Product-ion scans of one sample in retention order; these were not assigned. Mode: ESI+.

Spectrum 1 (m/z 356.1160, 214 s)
140.0569;3
154.0674;3
155.0647;13
156.0667;3
169.0456;6
183.0581;4
211.0602;3
254.0871;5
255.0989;48
256.1042;8
280.0957;4
281.1021;46
282.1102;64
283.0952;5
283.1133;13
284.1024;5
292.0931;5
309.0991;9
310.1053;100
311.1112;24
312.1142;3

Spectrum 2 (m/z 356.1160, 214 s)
140.0557;4
154.0607;5
154.0762;5
155.0657;14
183.0623;6
211.0558;8
254.0976;6
255.1000;42
256.1033;10
265.0833;3
280.0950;5
281.1023;46
282.1088;82
283.1094;20
292.0981;4
293.1046;4
309.0976;4
310.1061;100
311.1068;22

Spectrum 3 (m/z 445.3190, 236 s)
79.0573;23
93.0723;45
95.0884;34
105.0668;37
105.0747;100
121.1049;20
129.0763;26
131.0926;22
145.1050;27
146.1091;19
155.0900;19
159.1217;29
161.1397;32
168.0932;20
172.1319;20
183.1238;47
185.1364;24
195.1288;23
208.1219;19
209.1369;41
221.1355;38
251.1856;26

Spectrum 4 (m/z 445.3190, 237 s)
91.0551;68
93.0760;58
95.0929;40
105.0756;100
109.1018;24
117.0748;55
119.0888;26
133.1074;44
143.0874;27
144.0918;25
155.0890;21
157.1049;41
169.1073;20
171.1250;23
195.1240;25
201.1672;20
223.1509;19
235.1521;19
237.1681;21
263.1711;19
277.1111;20
365.8419;21

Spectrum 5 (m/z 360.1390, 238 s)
140.0546;15
167.0657;100
168.0685;9
185.0786;22
195.0602;4
296.1271;4
314.1365;4

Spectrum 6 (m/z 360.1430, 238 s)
140.0547;31
167.0656;100
168.0685;20
185.0783;26

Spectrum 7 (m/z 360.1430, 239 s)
140.0529;20
167.0661;100
168.0694;7
185.0772;22

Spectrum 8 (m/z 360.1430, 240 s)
140.0537;26
167.0661;100
168.0706;16
185.0759;28
186.0801;5
195.0576;4
230.2438;3
296.1167;3

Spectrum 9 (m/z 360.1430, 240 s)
140.0532;31
167.0660;100
168.0706;15
169.0791;3
185.0776;19
186.0762;6
283.1111;5
314.1418;4
315.1389;3

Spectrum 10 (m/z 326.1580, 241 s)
140.0540;21
167.0656;100
168.0700;9
185.0769;21
186.0789;3
195.0615;7
209.8800;22
227.8896;10
280.1526;4

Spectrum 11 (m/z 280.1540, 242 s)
79.0584;9
92.0528;6
94.0426;6
122.0909;6
128.0698;34
132.9619;6
134.1037;11
134.9079;11
134.9191;6
140.0558;63
140.1002;10
141.0584;10
151.9110;11
153.9166;12
167.0659;100
168.0685;10
170.9277;6
180.9224;11
186.0733;6
192.9620;9
198.9412;9
223.9623;6

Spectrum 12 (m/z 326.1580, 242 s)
140.0546;18
141.0559;3
167.0658;100
168.0688;10
185.0760;21
195.0613;4
209.8799;18
227.8931;6
280.1514;5

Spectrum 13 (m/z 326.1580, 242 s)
140.0547;21
141.0582;3
167.0661;100
168.0687;9
185.0771;21
209.8795;19
227.8943;9
280.1551;3

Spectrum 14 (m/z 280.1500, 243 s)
120.0474;11
120.9548;11
123.1250;6
129.0739;17
135.0954;6
140.0518;24
144.8883;8
150.9122;6
151.9100;6
151.9188;8
167.0655;100
167.9279;7
168.9230;8
173.0616;6
185.0778;20
186.0747;10
198.9408;38
200.9382;21
210.9131;8
216.9479;7
221.8758;7
239.9652;6

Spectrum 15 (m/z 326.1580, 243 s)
140.0535;23
167.0660;100
168.0690;8
185.0760;23
195.0643;4
209.8816;21
210.8801;4
227.8907;10
280.1541;4

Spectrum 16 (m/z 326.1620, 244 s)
140.0535;27
167.0661;100
168.0700;8
185.0771;21
186.0800;3
209.8797;32
213.0743;3
227.8936;13
245.9054;4

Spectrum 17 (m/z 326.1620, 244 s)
140.0549;17
167.0656;100
168.0697;12
185.0781;28
209.8802;35
210.8884;3
227.8899;17
280.1551;3

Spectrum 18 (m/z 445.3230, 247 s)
79.0571;44
91.0584;44
93.0755;22
105.0733;83
107.0812;18
107.0929;25
117.0747;43
119.0929;34
128.0692;32
131.0902;18
132.1007;18
143.0906;24
145.1101;20
154.0792;17
157.1086;100
159.1261;17
168.0996;27
169.1043;49
183.1230;32
197.1368;16
275.1762;32
331.2427;28

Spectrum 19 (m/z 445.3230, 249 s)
91.0563;24
93.0742;31
105.0745;100
107.0896;38
117.0702;24
119.0920;27
131.0929;33
133.1073;54
143.0913;20
145.1043;65
155.0887;22
163.0861;29
181.1037;59
183.1221;26
185.1359;38
194.1069;17
197.1374;30
209.1391;39
235.1447;22
249.1754;16
266.9752;19
347.8296;21

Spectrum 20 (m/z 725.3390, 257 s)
135.0867;100
236.0975;52
249.1875;50
377.1206;52
609.3777;52
650.2938;59

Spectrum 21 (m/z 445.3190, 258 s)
81.0749;26
91.0576;77
93.0744;100
95.0879;70
105.0715;50
119.0917;54
121.1086;30
129.0766;34
131.0890;32
143.0942;62
145.1049;47
147.1163;29
154.1398;32
155.0907;37
157.1069;41
169.1082;71
171.1234;28
181.1054;27
192.0981;28
195.1239;43
203.1126;28
263.1902;32

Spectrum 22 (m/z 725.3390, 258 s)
86.1029;7
110.0616;6
111.0500;6
180.1193;7
186.0876;11
227.0766;6
252.1489;8
336.1614;5
378.9033;7
381.1691;6
385.1727;8
436.9732;6
526.0894;5
532.7162;6
533.2350;6
593.2672;10
609.3033;10
615.3030;6
681.4547;16
706.3937;10
725.3492;100

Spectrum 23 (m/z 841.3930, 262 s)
105.0434;4
117.0602;6
123.0688;1
156.0932;1
235.1522;1
291.2720;3
344.1060;1
365.1512;1
444.6737;2
622.1729;1
746.4302;2
751.2965;1
770.3984;1
780.9786;2
782.3612;3
816.7553;2
838.6156;2
841.3953;100

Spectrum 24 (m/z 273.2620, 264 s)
71.0912;16
85.1040;6
87.0593;7
87.9878;10
88.0407;7
91.0602;7
105.0716;6
120.9570;6
131.9231;11
134.8956;14
179.1174;6
182.0252;9
212.2438;23
212.2600;13
219.1011;10
230.2567;100
231.2570;22
232.2643;21
243.1059;7
255.2399;7
255.2582;21
256.2560;11

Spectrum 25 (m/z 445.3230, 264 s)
81.0733;31
91.0583;62
105.0743;78
107.0870;27
119.0915;80
128.0674;40
129.0729;47
131.0897;70
143.0907;68
145.1069;100
155.0911;61
171.1223;45
173.1419;30
181.1078;32
183.1295;36
197.1383;27
211.1602;30
234.1400;29
251.1866;30
263.1403;25
280.2001;35
347.8268;26

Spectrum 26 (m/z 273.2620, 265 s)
57.0734;7
62.0656;4
69.0752;4
72.0923;5
85.1081;14
87.0600;4
88.0517;3
104.1131;4
110.0686;4
117.0750;4
131.9239;4
138.9710;4
146.9172;3
186.2272;6
198.9325;5
212.2506;4
213.2500;3
230.2550;100
231.2634;3
255.2456;26
256.2187;9
259.0887;9

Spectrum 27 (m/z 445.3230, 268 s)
91.0588;52
93.0745;100
105.0739;41
107.0898;24
109.1044;21
119.0921;51
131.0906;20
141.0740;36
145.1060;31
155.0910;23
157.1054;29
170.1108;19
181.1045;18
195.1223;32
197.1412;29
203.0944;17
208.1349;19
209.1454;16
225.1722;24
237.1650;30
311.2094;16
331.8132;25

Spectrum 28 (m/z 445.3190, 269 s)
91.0568;47
93.0723;46
105.0729;100
119.0871;54
128.0701;29
130.0806;26
131.0896;51
141.0772;31
143.0898;46
155.0930;32
157.1078;41
167.0895;26
169.1073;27
172.1219;23
183.1267;40
185.1350;23
195.1203;41
197.1356;42
209.1457;22
211.1560;22
292.2316;33
445.3231;21

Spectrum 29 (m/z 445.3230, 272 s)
92.0628;37
93.0736;49
105.0715;100
107.0903;53
117.0738;43
119.0907;63
121.1045;59
129.0742;39
131.0892;67
132.0941;46
143.0905;73
145.1069;73
157.1054;83
159.1224;79
195.1251;37
211.1553;26
221.1342;37
238.1774;40
333.1908;39
365.2582;42
366.2170;37
399.3066;26

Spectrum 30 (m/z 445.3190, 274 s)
91.0478;30
91.0603;28
93.0728;49
95.0920;35
105.0734;100
107.0886;28
109.1019;32
117.0750;30
119.0864;36
129.0750;53
133.1057;35
141.0768;42
142.0811;31
143.0915;67
144.0933;27
145.1054;57
155.0899;36
168.0966;65
169.1085;41
183.1222;33
195.1189;38
209.1395;61

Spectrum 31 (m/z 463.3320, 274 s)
91.0580;37
93.0733;29
105.0755;100
107.0884;39
119.0894;58
131.0914;26
133.1074;39
142.0835;24
143.0915;47
145.1051;90
147.0831;29
157.1042;38
159.1260;28
170.1105;25
171.1265;34
183.1239;36
185.1385;27
195.1206;56
197.1378;28
199.1575;38
211.1546;31
237.1710;29

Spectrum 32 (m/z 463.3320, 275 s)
81.0734;31
91.0574;80
93.0747;56
95.0891;70
105.0734;100
119.0883;36
121.1082;57
131.0899;57
133.1073;34
141.0779;36
143.0878;53
145.1091;37
157.1084;54
159.1216;39
171.1227;44
179.0974;36
182.1198;31
183.1228;57
185.1395;31
193.1062;37
195.1223;52
211.1566;36

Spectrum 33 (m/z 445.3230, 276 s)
79.0571;30
91.0597;24
93.0748;86
95.0893;46
105.0752;100
107.0902;45
117.0761;24
119.0922;30
131.0907;30
145.1081;83
155.0884;55
157.1065;31
169.1050;22
171.1213;38
181.1071;43
183.1238;27
185.1387;47
195.1250;30
209.1384;43
235.1492;36
261.1745;23
317.2361;25

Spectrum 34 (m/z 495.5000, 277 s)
82.0732;2
86.0977;2
98.9810;2
104.1119;6
107.0896;2
116.0639;1
125.0035;3
140.1137;2
184.0794;11
212.2426;3
228.2463;1
232.9180;2
266.2501;7
268.2730;3
280.2943;2
281.2690;4
284.2631;4
285.2642;3
338.3320;1
369.7834;1
382.3118;1
495.4991;100

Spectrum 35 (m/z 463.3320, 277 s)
77.0441;27
91.0590;39
93.0744;91
95.0891;64
105.0758;100
117.0718;47
119.0916;46
131.0883;88
133.1054;43
143.0898;95
145.1008;97
157.1046;54
169.1046;61
171.1186;40
181.1003;26
183.1187;84
193.1092;65
195.1334;53
197.1370;54
209.1472;28
211.1511;48
238.1693;29

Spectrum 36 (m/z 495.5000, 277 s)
86.0983;2
86.1057;1
104.1118;8
105.1161;2
118.0950;1
125.0048;7
166.0730;1
174.0679;3
184.0784;19
213.2471;1
237.2492;1
249.9567;2
251.2621;1
257.2606;1
264.2283;2
266.2578;4
269.2772;1
284.2687;3
313.2711;1
314.2889;1
340.0860;3
495.5014;100

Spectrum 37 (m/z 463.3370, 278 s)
79.0593;27
91.0590;95
93.0751;50
105.0719;100
128.0631;27
129.0766;29
131.0865;33
135.1212;30
143.0922;33
145.1057;50
147.1217;45
157.1069;57
159.1227;39
167.0878;31
168.0906;26
169.1086;34
171.1086;36
171.1188;35
173.1402;28
183.1236;63
195.1247;37
207.1274;30

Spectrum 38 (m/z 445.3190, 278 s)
91.0574;100
93.0765;34
95.0892;29
96.0957;30
105.0735;81
107.0910;30
117.0745;34
129.0759;49
131.0839;33
143.0903;48
147.1211;35
155.0843;34
156.0919;32
157.1041;52
159.1219;44
169.1023;59
171.1200;37
183.1200;55
185.1402;44
195.1251;28
207.1247;29
221.1476;32

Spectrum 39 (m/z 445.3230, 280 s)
91.0563;87
93.0747;28
105.0743;56
117.0763;57
123.1149;26
129.0761;40
131.0906;48
143.0882;100
145.1069;91
155.0913;37
156.0919;39
159.1223;36
171.1219;31
183.1189;55
193.1058;30
195.1226;32
196.1212;32
205.1070;33
209.1389;56
222.1407;26
235.1546;48
303.2286;27

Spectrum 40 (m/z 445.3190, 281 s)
79.0578;38
91.0565;42
93.0735;100
95.0900;54
105.0742;88
107.0903;35
119.0921;61
131.0936;30
135.1173;43
145.1085;93
153.0764;49
155.0931;51
169.1106;30
180.1200;38
181.1043;30
182.1080;35
183.1242;43
195.1293;37
207.1213;42
209.1323;61
211.1490;35
221.1411;47

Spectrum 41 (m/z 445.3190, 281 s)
91.0598;74
93.0760;31
105.0749;45
107.0992;28
117.0733;56
119.0874;26
131.0937;41
133.1020;22
143.0861;32
145.1081;100
155.0918;81
157.1041;63
167.0910;30
195.1263;66
205.1317;28
209.1461;29
221.1429;32
235.1510;35
249.1704;33
289.2060;30
329.0948;27
445.3192;25

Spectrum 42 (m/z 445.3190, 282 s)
91.0577;26
93.0740;30
105.0760;100
107.0908;63
119.0933;57
129.0717;50
131.0937;41
133.1073;22
139.0435;42
143.0913;54
145.1083;77
169.1109;20
178.0826;32
181.1058;47
182.1047;25
185.1462;30
193.1089;26
195.1232;49
221.1399;26
223.1538;29
233.0962;23
347.8282;40

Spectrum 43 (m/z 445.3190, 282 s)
91.0578;57
93.0742;45
95.0905;44
105.0722;100
117.0737;40
119.0895;84
128.0669;50
131.0861;47
143.0929;55
145.1009;78
156.0919;31
157.1035;87
159.1225;59
169.1070;63
171.1231;46
181.1092;57
183.1240;49
197.1386;67
199.1544;33
207.1251;42
209.1385;44
333.2265;31

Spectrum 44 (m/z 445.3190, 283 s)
81.0704;30
91.0580;57
95.0898;29
105.0751;80
107.0926;32
119.0915;37
129.0748;30
131.0898;99
141.0755;31
142.0842;50
143.0904;48
145.1049;100
147.1205;44
171.1267;35
173.1356;27
185.1373;28
197.1372;37
209.1363;27
211.1547;38
221.1384;35
225.1735;39
263.1837;37

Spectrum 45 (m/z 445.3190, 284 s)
91.0583;100
95.0890;28
105.0749;84
107.0905;21
115.0539;25
119.0902;58
127.0603;30
129.0730;35
131.0894;56
142.0859;34
143.0913;47
145.1054;45
145.1165;20
183.1201;31
185.1385;44
193.1075;23
195.1230;30
197.1375;41
208.1294;24
249.1724;19
273.1636;19
347.8290;22

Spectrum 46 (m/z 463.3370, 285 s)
67.0554;62
95.0896;35
105.0731;84
117.0748;40
119.0891;58
131.0909;66
141.0756;35
143.0906;62
145.1062;100
155.0921;43
156.0976;35
157.1055;64
168.0953;40
169.1075;40
171.1166;86
183.1212;53
185.1393;35
193.1090;41
197.1385;42
209.1459;36
211.1517;40
241.1614;35

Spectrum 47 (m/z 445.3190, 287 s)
91.0552;32
93.0749;52
95.0914;25
96.0863;19
105.0748;100
107.0899;49
117.0734;29
119.0899;38
121.0672;18
131.0899;29
133.1047;18
143.0882;49
145.1042;35
147.1227;23
155.0921;29
157.1054;29
159.1249;52
171.1234;32
181.1058;41
221.1457;21
223.1546;19
237.1689;18

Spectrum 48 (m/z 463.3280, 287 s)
91.0591;59
93.0744;40
95.0893;55
105.0732;68
107.0893;40
117.0714;39
121.1065;30
131.0930;47
142.0843;30
143.0891;59
145.1058;70
147.1252;33
149.1393;31
155.0911;45
156.0997;52
169.1042;100
171.1216;54
173.1363;39
183.1215;74
197.1401;37
237.1714;31
249.1707;31

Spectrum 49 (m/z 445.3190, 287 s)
91.0598;44
93.0735;46
95.0908;22
105.0736;46
117.0735;25
119.0923;40
131.0898;44
133.1076;18
143.0867;23
145.1065;100
155.0882;23
157.1063;24
159.1246;42
167.0937;26
169.1086;38
183.1254;19
185.1374;38
194.1092;23
195.1218;33
225.1734;31
335.2094;21
445.3194;20

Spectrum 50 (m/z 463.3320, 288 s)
81.0724;61
91.0573;44
93.0776;62
95.0901;44
104.0622;37
105.0739;61
107.0909;47
119.0899;67
121.1046;44
129.0773;43
131.0900;77
133.1043;100
143.0898;68
145.1090;86
155.0881;38
157.1068;49
171.1221;27
183.1251;58
184.1240;29
185.1399;42
195.1201;51
223.1563;27

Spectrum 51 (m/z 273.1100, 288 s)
113.0403;4
140.0542;74
141.0562;4
167.0656;100
168.0686;9
185.0750;13

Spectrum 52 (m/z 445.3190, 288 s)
91.0578;73
93.0738;47
105.0749;100
107.0888;26
109.0739;27
109.1054;24
119.0900;41
121.1063;24
129.0753;78
131.0902;65
133.1064;65
143.0931;38
145.1055;51
155.0915;32
157.1079;35
169.1055;26
170.1101;36
182.1186;24
195.1198;36
197.1366;35
221.1385;35
234.1369;25

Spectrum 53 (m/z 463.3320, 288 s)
91.0568;100
95.0904;69
105.0750;83
113.0606;26
119.0876;53
131.0916;43
133.1061;35
143.0897;72
145.1039;50
147.1273;27
155.0892;23
159.1234;33
169.1064;32
171.1210;52
173.1393;23
181.1058;23
185.1376;23
195.1196;33
197.1401;76
207.1194;35
209.1413;32
211.1534;24

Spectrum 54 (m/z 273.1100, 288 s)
113.0420;4
140.0538;77
141.0560;9
166.0552;3
167.0661;100
168.0690;10
185.0757;9

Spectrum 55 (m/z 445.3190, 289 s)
91.0588;76
93.0747;100
105.0724;80
117.0717;88
119.0896;53
128.0695;44
129.0779;63
131.0916;71
133.1042;47
143.0919;57
145.1052;43
147.1210;39
169.1097;86
171.1210;88
182.1170;37
185.1392;35
195.1232;46
197.1365;45
209.1370;36
235.1426;37
249.1725;61
347.8298;36

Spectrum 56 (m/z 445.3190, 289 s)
81.0740;21
93.0730;45
95.0916;35
105.0750;100
117.0752;23
119.0887;28
129.0770;25
131.0856;46
143.0899;41
155.0903;31
157.1074;73
159.1235;26
169.1064;23
171.1252;33
173.1409;26
182.1110;25
183.1241;42
185.1405;26
198.1410;25
221.1409;31
225.1723;22
235.1564;36

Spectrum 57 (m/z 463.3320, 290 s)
91.0575;48
93.0751;57
95.0913;31
105.0731;83
107.0895;65
119.0901;59
129.0749;23
131.0921;44
143.0870;100
145.1100;25
147.1232;34
157.1088;39
159.1212;24
161.1048;31
169.1066;37
172.1219;25
183.1191;37
184.1244;25
195.1212;29
223.1533;26
265.2032;23
347.8241;27

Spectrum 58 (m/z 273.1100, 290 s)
140.0530;47
141.0561;4
166.0585;4
167.0658;100
168.0708;10
185.0781;10

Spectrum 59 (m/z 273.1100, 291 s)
140.0524;49
141.0574;8
167.0659;100
168.0690;12
185.0787;12
186.0829;4
187.0988;3
246.1177;4
260.1337;9

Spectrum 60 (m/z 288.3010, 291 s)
58.0728;6
74.0662;7
89.0857;9
106.0895;10
109.9540;6
115.0611;6
123.0578;7
129.0703;5
144.0994;12
145.0992;5
173.0965;10
175.0780;17
177.1333;6
188.0845;5
198.9476;9
203.1135;20
205.1454;7
219.1465;6
227.2128;6
233.1617;95
249.1960;100
250.1921;11

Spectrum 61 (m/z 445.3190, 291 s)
91.0588;31
93.0749;26
95.0892;30
105.0740;100
107.0904;37
117.0720;41
133.1067;85
143.0871;38
145.1089;77
147.1251;29
157.1072;48
159.1216;46
169.1060;31
183.1246;48
195.1230;50
197.1346;25
201.1660;26
209.1392;29
221.1359;29
235.1526;39
237.1744;40
298.1985;34

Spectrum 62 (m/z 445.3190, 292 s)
91.0562;24
93.0726;47
105.0744;27
107.0889;26
119.0913;70
129.0748;40
143.0902;65
145.1061;100
157.1054;40
159.1237;57
167.0886;26
168.0957;24
169.1095;74
171.1215;52
185.1378;43
193.1100;21
197.1418;32
208.1254;46
211.1540;39
235.1498;32
249.1624;43
281.1391;24

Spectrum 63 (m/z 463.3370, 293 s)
91.0579;57
95.0899;42
105.0744;43
113.0642;28
119.0876;100
131.0898;64
133.1049;21
135.1237;26
143.0929;42
145.1057;49
147.1259;21
159.1225;35
169.1075;69
171.1228;48
183.1116;29
183.1285;51
185.1384;25
196.1199;49
199.1533;27
205.1046;26
225.1758;28
347.8246;50
